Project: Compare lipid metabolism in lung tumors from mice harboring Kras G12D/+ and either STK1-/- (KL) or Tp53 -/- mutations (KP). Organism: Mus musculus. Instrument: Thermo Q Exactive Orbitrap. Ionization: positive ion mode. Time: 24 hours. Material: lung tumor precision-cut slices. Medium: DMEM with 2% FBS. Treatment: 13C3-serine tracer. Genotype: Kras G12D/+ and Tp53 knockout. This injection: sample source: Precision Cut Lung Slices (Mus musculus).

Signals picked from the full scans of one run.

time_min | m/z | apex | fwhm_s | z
12.38 | 1568.162 | 6.3e6 | 5 | 1
12.38 | 732.590 | 6.2e6 | 6 | 1
12.38 | 745.621 | 5.9e6 | 5 | 1
12.38 | 630.509 | 3.1e6 | 4 | 1
12.38 | 1538.149 | 2.4e6 | 6 | 1
12.38 | 1516.076 | 2.1e6 | 4 | 1
12.38 | 1558.119 | 1.8e6 | 5 | 1
12.38 | 1668.193 | 1.5e6 | 2 | 1
12.38 | 778.564 | 1.5e6 | 8 | -
12.38 | 1542.087 | 1.5e6 | 5 | 1
12.38 | 856.581 | 1.4e6 | 5 | -
12.38 | 611.539 | 1.1e6 | 4 | -
12.38 | 1564.159 | 1.1e6 | 5 | -
12.38 | 1511.086 | 1.1e6 | 4 | -
12.38 | 1589.219 | 8.5e5 | 6 | 1
12.38 | 1541.078 | 7.2e5 | 2 | -
12.38 | 1592.162 | 7.1e5 | 4 | -
12.38 | 795.627 | 7.6e6 | 8 | 1
12.38 | 1526.111 | 3.4e6 | 4 | 1
12.38 | 651.534 | 3.2e6 | 4 | 1
12.38 | 1584.096 | 2.3e6 | 4 | 1
12.38 | 814.534 | 2.3e6 | 4 | 1
12.38 | 827.779 | 2.2e6 | 12 | 1
12.38 | 1580.198 | 2.1e6 | 7 | 1
12.38 | 812.543 | 1.9e6 | 6 | -
12.38 | 1626.147 | 1.8e6 | 3 | 1
12.38 | 1605.202 | 1.4e6 | 7 | 1
12.38 | 870.658 | 1.1e6 | 5 | -
12.38 | 680.524 | 1.0e6 | 5 | -
12.38 | 1484.154 | 9.9e5 | 5 | -
12.38 | 953.826 | 9.7e5 | 2 | -
12.38 | 956.806 | 9.2e5 | 7 | 1
12.38 | 693.562 | 8.8e5 | 5 | -
12.38 | 863.674 | 8.0e5 | 5 | -
12.38 | 818.589 | 7.8e5 | 8 | -
12.38 | 908.770 | 7.7e5 | 6 | -
12.38 | 1498.112 | 7.6e5 | 6 | -
12.39 | 1644.193 | 4.8e6 | 4 | 1
12.39 | 799.604 | 2.1e6 | 6 | 1
12.39 | 1514.143 | 1.9e6 | 7 | -
12.39 | 801.561 | 1.5e6 | 4 | -
12.39 | 704.559 | 1.5e6 | 6 | -
12.40 | 762.543 | 7.9e6 | 5 | 1
12.40 | 832.582 | 4.1e6 | 5 | 1
12.40 | 791.561 | 3.2e6 | 10 | -
12.40 | 1536.133 | 2.7e6 | 10 | 1
12.40 | 552.535 | 1.3e6 | 3 | -
12.40 | 887.635 | 1.1e6 | 12 | -
12.40 | 836.542 | 7.8e5 | 5 | -
12.41 | 1602.144 | 4.9e6 | 4 | 1
12.41 | 800.558 | 1.8e6 | 5 | -
12.41 | 824.769 | 1.7e6 | 9 | -
12.41 | 534.524 | 1.3e6 | 3 | -
12.41 | 819.591 | 7.8e5 | 8 | -
12.42 | 780.590 | 6.0e6 | 9 | 1
12.42 | 1560.096 | 4.0e6 | 4 | 1
12.42 | 1534.177 | 3.5e6 | 5 | 1
12.42 | 1558.173 | 3.3e6 | 5 | 1
12.42 | 1337.867 | 3.1e6 | 12 | 1
12.42 | 1311.851 | 1.6e6 | 9 | -
12.42 | 682.597 | 8.8e5 | 5 | -
12.43 | 1466.150 | 4.9e6 | 8 | 1
12.43 | 1494.087 | 3.2e6 | 8 | 1
12.43 | 1492.074 | 2.1e6 | 7 | 1
12.43 | 1576.208 | 1.8e6 | 3 | -
12.43 | 1647.208 | 1.7e6 | 4 | -
12.43 | 1582.207 | 9.5e5 | 4 | -
12.44 | 1478.153 | 7.7e6 | 8 | 1
12.44 | 1539.109 | 3.8e6 | 5 | 1
12.44 | 1553.172 | 3.4e6 | 5 | -
12.44 | 860.615 | 3.0e6 | 7 | 1
12.44 | 791.539 | 2.0e6 | 8 | -
12.44 | 1488.172 | 1.7e6 | 5 | 1
12.44 | 1443.099 | 1.2e6 | 9 | -
12.44 | 773.570 | 9.5e5 | 6 | -
12.44 | 773.614 | 9.2e5 | 9 | -
12.45 | 627.534 | 7.0e6 | 7 | -
12.45 | 1502.113 | 3.3e6 | 7 | 1
12.45 | 606.509 | 1.8e6 | 6 | -
12.45 | 1575.203 | 4.2e6 | 6 | -
12.45 | 1444.111 | 2.2e6 | 8 | 1
12.45 | 1312.854 | 1.5e6 | 7 | -
12.45 | 806.605 | 1.2e6 | 10 | -
12.45 | 767.606 | 1.1e6 | 7 | -
12.45 | 1525.138 | 8.8e5 | 10 | -
12.46 | 1527.220 | 2.1e6 | 4 | -
12.46 | 1595.246 | 1.2e6 | 4 | -
12.46 | 1451.124 | 1.0e6 | 8 | -
12.46 | 1507.093 | 9.8e5 | 3 | -
12.46 | 1469.116 | 8.7e5 | 4 | -
12.47 | 1531.146 | 5.2e6 | 5 | 1
12.47 | 772.566 | 4.4e6 | 5 | -
12.47 | 628.538 | 3.4e6 | 7 | -
12.47 | 790.536 | 3.3e6 | 7 | -
12.47 | 1442.095 | 1.4e6 | 9 | -
12.47 | 818.568 | 1.4e6 | 9 | -
12.47 | 757.592 | 9.9e5 | 7 | -
12.47 | 709.313 | 7.8e5 | 6 | -
12.48 | 1339.873 | 1.2e6 | 11 | -
12.48 | 1457.112 | 1.0e6 | 3 | -
12.48 | 728.016 | 8.7e5 | 5 | -
12.48 | 607.512 | 8.5e5 | 4 | -
12.49 | 582.509 | 5.8e6 | 7 | -
12.49 | 512.197 | 1.8e6 | 6 | -
12.49 | 886.631 | 1.5e6 | 13 | -
12.49 | 603.514 | 1.4e6 | 5 | -
12.49 | 903.539 | 1.2e6 | 6 | -
12.50 | 739.546 | 7.3e6 | 6 | -
12.50 | 1480.162 | 5.2e6 | 13 | -
12.50 | 1394.093 | 2.5e6 | 4 | 1
12.50 | 1444.069 | 2.3e6 | 4 | -
12.50 | 1490.102 | 1.2e6 | 6 | -
12.50 | 1450.121 | 1.0e6 | 10 | -
12.51 | 603.534 | 5.0e6 | 8 | 1
12.51 | 1420.073 | 1.5e6 | 4 | -
12.51 | 535.508 | 1.2e6 | 4 | 1
12.51 | 778.563 | 9.3e5 | 2 | -
12.51 | 1543.146 | 7.2e5 | 3 | -
12.52 | 728.559 | 7.9e6 | 7 | 1
12.52 | 547.472 | 5.1e6 | 5 | 1
12.52 | 714.544 | 3.5e6 | 5 | 1
12.52 | 756.590 | 2.2e6 | 6 | -
12.52 | 1529.229 | 1.1e6 | 5 | -
12.52 | 779.577 | 9.1e5 | 5 | -
12.52 | 541.538 | 9.0e5 | 5 | -
12.52 | 1478.113 | 7.9e5 | 3 | -
12.52 | 1531.187 | 7.2e6 | 12 | 1
12.52 | 1489.138 | 5.5e6 | 9 | 1
12.52 | 771.636 | 1.8e6 | 7 | -
12.52 | 748.567 | 1.1e6 | 3 | -
12.52 | 844.585 | 1.1e6 | 4 | -
12.53 | 782.605 | 3.7e6 | 6 | 1
12.53 | 1554.188 | 2.4e6 | 6 | 1
12.53 | 583.512 | 2.2e6 | 6 | -
12.53 | 1492.167 | 1.5e6 | 6 | 1
12.54 | 656.524 | 5.2e6 | 6 | 1
12.54 | 1456.158 | 3.6e6 | 6 | 1
12.54 | 1481.169 | 3.4e6 | 12 | -
12.54 | 1499.213 | 3.2e6 | 4 | 1
12.54 | 537.535 | 3.1e6 | 8 | 1
12.54 | 778.625 | 2.7e6 | 7 | -
12.54 | 1497.197 | 1.9e6 | 4 | 1
12.54 | 759.609 | 1.3e6 | 7 | -
12.54 | 1565.224 | 9.1e5 | 5 | -
12.54 | 1502.153 | 7.7e5 | 7 | -
12.55 | 678.544 | 8.1e6 | 5 | 1
12.55 | 829.678 | 6.6e6 | 6 | 1
12.55 | 903.036 | 1.7e6 | 4 | -
12.55 | 844.605 | 1.5e6 | 27 | -
12.55 | 818.589 | 1.2e6 | 8 | -
12.55 | 971.722 | 1.1e6 | 4 | -
12.55 | 772.641 | 1.0e6 | 5 | -
12.55 | 1559.210 | 9.3e5 | 4 | -
12.56 | 821.624 | 3.5e6 | 17 | -
12.56 | 653.550 | 1.0e6 | 3 | -
12.56 | 743.541 | 8.2e5 | 5 | -
12.56 | 837.547 | 8.0e5 | 8 | -
12.57 | 1512.138 | 2.7e6 | 7 | 1
12.57 | 764.559 | 2.5e6 | 9 | 1
12.57 | 1379.066 | 7.1e5 | 3 | -
12.58 | 730.540 | 6.1e6 | 6 | 1
12.58 | 1462.159 | 3.3e6 | 6 | 1
12.58 | 758.605 | 2.6e6 | 5 | -
12.58 | 1446.086 | 2.6e6 | 6 | 1
12.58 | 826.676 | 2.5e6 | 5 | 1
12.58 | 1496.100 | 1.9e6 | 6 | 1
12.58 | 1540.160 | 8.7e5 | 4 | -
12.58 | 1513.185 | 8.6e5 | 3 | 1
12.58 | 887.780 | 8.5e5 | 11 | -
12.58 | 1489.178 | 8.4e5 | 4 | -
12.58 | 845.609 | 8.3e5 | 18 | -
12.59 | 1464.173 | 6.5e6 | 6 | 1
12.59 | 1422.125 | 5.4e6 | 5 | 1
12.59 | 813.770 | 5.0e6 | 13 | -
12.59 | 778.575 | 4.4e6 | 5 | 1
12.59 | 684.203 | 3.7e6 | 6 | 1
12.59 | 1470.088 | 3.6e6 | 6 | 1
12.59 | 876.774 | 1.8e6 | 12 | -
12.59 | 724.602 | 1.8e6 | 8 | -
12.59 | 970.719 | 1.4e6 | 5 | -
12.59 | 822.627 | 9.7e5 | 8 | -
12.59 | 1523.216 | 9.0e5 | 3 | -
12.59 | 1439.120 | 8.5e5 | 6 | 1
12.59 | 826.623 | 7.9e5 | 5 | -
12.59 | 1434.090 | 7.9e5 | 3 | -
12.59 | 1420.111 | 3.4e6 | 6 | 1
12.59 | 633.528 | 2.9e6 | 6 | 1
12.59 | 812.543 | 2.3e6 | 23 | -
12.59 | 861.804 | 1.2e6 | 11 | -
12.59 | 767.686 | 1.2e6 | 7 | -
12.59 | 616.501 | 9.2e5 | 10 | -
12.59 | 816.552 | 7.5e5 | 7 | -
12.60 | 705.550 | 5.3e6 | 4 | -
12.60 | 1436.103 | 2.4e6 | 6 | 1
12.60 | 1488.176 | 1.2e6 | 5 | -
12.60 | 661.613 | 1.0e6 | 6 | -
12.60 | 1472.142 | 9.5e5 | 10 | 1
12.60 | 815.776 | 9.1e5 | 10 | -
12.61 | 561.524 | 6.4e6 | 6 | 1
12.61 | 1454.095 | 6.4e6 | 5 | 1
